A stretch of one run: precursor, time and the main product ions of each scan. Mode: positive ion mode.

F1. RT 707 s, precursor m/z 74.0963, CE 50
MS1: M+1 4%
MZ <- c(46.0651, 74.0964)
i <- c(11, 100)

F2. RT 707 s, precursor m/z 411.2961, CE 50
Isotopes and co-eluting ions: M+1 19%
MZ <- c(50.1468, 58.0651, 118.8044, 122.2757, 196.2647, 238.9356, 249.6036, 352.2247)
i <- c(15, 42, 16, 16, 15, 16, 15, 100)

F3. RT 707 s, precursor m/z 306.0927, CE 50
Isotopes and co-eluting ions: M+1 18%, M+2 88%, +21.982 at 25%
MZ <- c(50.9255, 52.9477, 63.7424, 72.6716, 88.0396, 192.4077)
i <- c(63, 59, 68, 62, 100, 67)

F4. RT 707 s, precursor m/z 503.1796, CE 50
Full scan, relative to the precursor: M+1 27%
MZ <- c(63.3550, 85.7990, 95.6289, 105.4389)
i <- c(95, 90, 100, 85)

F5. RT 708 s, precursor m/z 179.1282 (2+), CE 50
MZ <- c(56.0494, 58.0650, 59.0729, 60.0807, 67.0542, 70.0650, 84.0807, 85.0647, 92.0781, 96.0807, 97.0887, 124.0755, 141.1021, 142.0862, 147.6123, 152.0705, 169.0971, 179.1286, 183.1488, 228.1704, 229.1536, 340.2232)
i <- c(4, 11, 8, 10, 26, 47, 100, 16, 26, 10, 6, 10, 5, 6, 21, 32, 10, 33, 17, 40, 25, 15)

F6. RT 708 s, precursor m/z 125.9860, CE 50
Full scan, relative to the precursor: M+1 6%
MZ <- c(45.0199, 53.9546, 108.0441)
i <- c(20, 22, 100)

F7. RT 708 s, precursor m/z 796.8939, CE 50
MZ <- c(84.0809, 84.1073, 86.0965, 110.0716, 114.9092, 120.0812, 122.9996, 196.8453, 516.1713, 571.7614, 595.2651)
i <- c(57, 27, 33, 100, 29, 40, 32, 34, 28, 35, 33)

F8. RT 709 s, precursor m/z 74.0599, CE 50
MZ <- c(46.0651, 74.0603)
i <- c(100, 7)

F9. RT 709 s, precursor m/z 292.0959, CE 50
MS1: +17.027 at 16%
MZ <- c(64.0856, 109.0759, 153.0657, 168.1504, 212.1392)
i <- c(41, 100, 80, 60, 49)

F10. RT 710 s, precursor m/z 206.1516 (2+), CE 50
MZ <- c(58.0650, 59.0729, 60.0807, 67.0542, 70.0651, 84.0806, 98.0965, 126.0918, 128.1071, 130.0858, 138.0915, 143.1546, 153.6125, 183.1496, 184.1573, 184.6582, 195.1489, 206.1519, 240.1705, 241.1549, 241.1842, 242.1575)
i <- c(33, 3, 9, 1, 16, 34, 2, 1, 3, 1, 4, 1, 1, 3, 6, 1, 1, 100, 2, 11, 1, 1)

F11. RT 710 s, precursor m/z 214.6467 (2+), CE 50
MZ <- c(58.0649, 60.0807, 62.3923, 67.0543, 70.0651, 76.2688, 84.0807, 85.0649, 90.0552, 92.0781, 94.7793, 110.0963, 147.6126, 152.0699, 183.1492, 214.6473, 228.1707, 246.6858, 286.9553, 294.2167, 322.2159, 357.2489)
i <- c(16, 16, 10, 38, 62, 10, 100, 11, 40, 12, 12, 14, 34, 47, 13, 21, 43, 11, 10, 56, 11, 29)

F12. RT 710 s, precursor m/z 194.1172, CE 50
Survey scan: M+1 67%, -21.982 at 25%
MZ <- c(58.0653, 96.0818, 107.0492, 135.0440, 194.1176)
i <- c(24, 7, 19, 100, 59)

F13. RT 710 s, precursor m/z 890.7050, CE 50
MZ <- c(878.2753)
i <- c(100)

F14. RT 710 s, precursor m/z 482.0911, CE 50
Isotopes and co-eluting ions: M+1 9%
MZ <- c(54.4050, 100.6718, 131.7182, 137.0451, 210.8775, 284.6103)
i <- c(95, 90, 100, 98, 91, 89)

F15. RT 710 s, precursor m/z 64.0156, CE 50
MZ <- c(40.4639, 40.5934)
i <- c(88, 100)

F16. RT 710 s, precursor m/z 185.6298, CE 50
MZ <- c(58.0652, 59.9404, 84.0809, 100.9673, 118.9771)
i <- c(43, 34, 72, 100, 27)

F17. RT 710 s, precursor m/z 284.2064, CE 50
MZ <- c(119.4852, 207.4708, 256.4212, 271.4178)
i <- c(78, 77, 100, 86)

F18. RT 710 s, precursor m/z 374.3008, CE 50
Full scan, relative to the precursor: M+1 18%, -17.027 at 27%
MZ <- c(140.8729, 141.9870, 235.2500, 256.8183)
i <- c(96, 100, 85, 91)

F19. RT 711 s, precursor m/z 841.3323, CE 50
MZ <- c(619.6143)
i <- c(100)

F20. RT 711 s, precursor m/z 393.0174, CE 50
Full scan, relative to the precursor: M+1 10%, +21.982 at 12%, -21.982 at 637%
MZ <- c(124.9372, 142.9481, 181.0104, 256.9793, 322.2526)
i <- c(48, 100, 79, 72, 76)

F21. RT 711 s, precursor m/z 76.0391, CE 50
MZ <- c(40.7894, 58.0654, 62.5090, 69.6473, 76.0393)
i <- c(45, 50, 48, 41, 100)

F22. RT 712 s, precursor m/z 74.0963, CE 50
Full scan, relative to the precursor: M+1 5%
MZ <- c(46.0651, 74.0964)
i <- c(10, 100)

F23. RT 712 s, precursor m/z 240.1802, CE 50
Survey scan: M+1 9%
MZ <- c(69.9501, 90.7346, 95.5456)
i <- c(81, 80, 100)

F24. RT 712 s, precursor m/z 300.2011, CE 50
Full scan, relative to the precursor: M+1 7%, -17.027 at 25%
MZ <- c(73.5185, 75.8946, 86.7722, 89.0595, 94.5462)
i <- c(87, 81, 97, 100, 96)

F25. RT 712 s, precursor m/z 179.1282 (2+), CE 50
MZ <- c(56.0496, 58.0650, 59.0729, 60.0806, 67.0541, 70.0650, 84.0807, 85.0648, 92.0781, 96.0807, 97.0884, 124.0759, 141.1022, 142.0863, 147.6125, 152.0705, 169.0977, 179.1285, 183.1493, 228.1704, 229.1535, 340.2236)
i <- c(4, 10, 9, 10, 23, 40, 100, 16, 20, 10, 9, 10, 7, 6, 21, 31, 9, 31, 19, 34, 26, 13)

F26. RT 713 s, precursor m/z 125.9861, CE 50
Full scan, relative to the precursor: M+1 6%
MZ <- c(41.2009, 53.6021, 58.4889, 76.5896, 80.2041, 84.9597, 108.0439)
i <- c(17, 14, 16, 16, 19, 25, 100)

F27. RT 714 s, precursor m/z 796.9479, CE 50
MZ <- c(84.0808, 86.0962, 110.0715, 218.0827, 304.1318, 398.2888, 446.0920)
i <- c(73, 30, 100, 26, 26, 27, 36)

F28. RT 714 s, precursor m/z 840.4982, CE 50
MZ <- c(153.3038, 177.9319, 274.4597, 280.3465)
i <- c(79, 79, 80, 100)

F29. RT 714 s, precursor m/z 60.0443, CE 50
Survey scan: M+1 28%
MZ <- c(42.0338, 43.0178, 56.9123, 60.0444)
i <- c(2, 34, 1, 100)

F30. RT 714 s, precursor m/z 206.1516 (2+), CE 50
MZ <- c(58.0651, 59.0728, 60.0807, 70.0651, 72.0806, 84.0807, 85.0647, 98.0961, 99.1044, 126.0913, 128.1067, 138.0913, 143.1542, 144.1385, 183.1494, 184.1574, 189.1603, 195.1493, 201.5218, 206.1519, 240.1708, 241.1551)
i <- c(32, 2, 9, 17, 1, 34, 2, 2, 1, 2, 3, 4, 2, 1, 2, 5, 1, 1, 1, 100, 2, 12)

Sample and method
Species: Homo sapiens (uninfected)
Mass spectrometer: Thermo Orbitrap Exploris 240
Health: uninfected
Dose: 41 µM
Material: red blood cells
Time: 12 h
Sample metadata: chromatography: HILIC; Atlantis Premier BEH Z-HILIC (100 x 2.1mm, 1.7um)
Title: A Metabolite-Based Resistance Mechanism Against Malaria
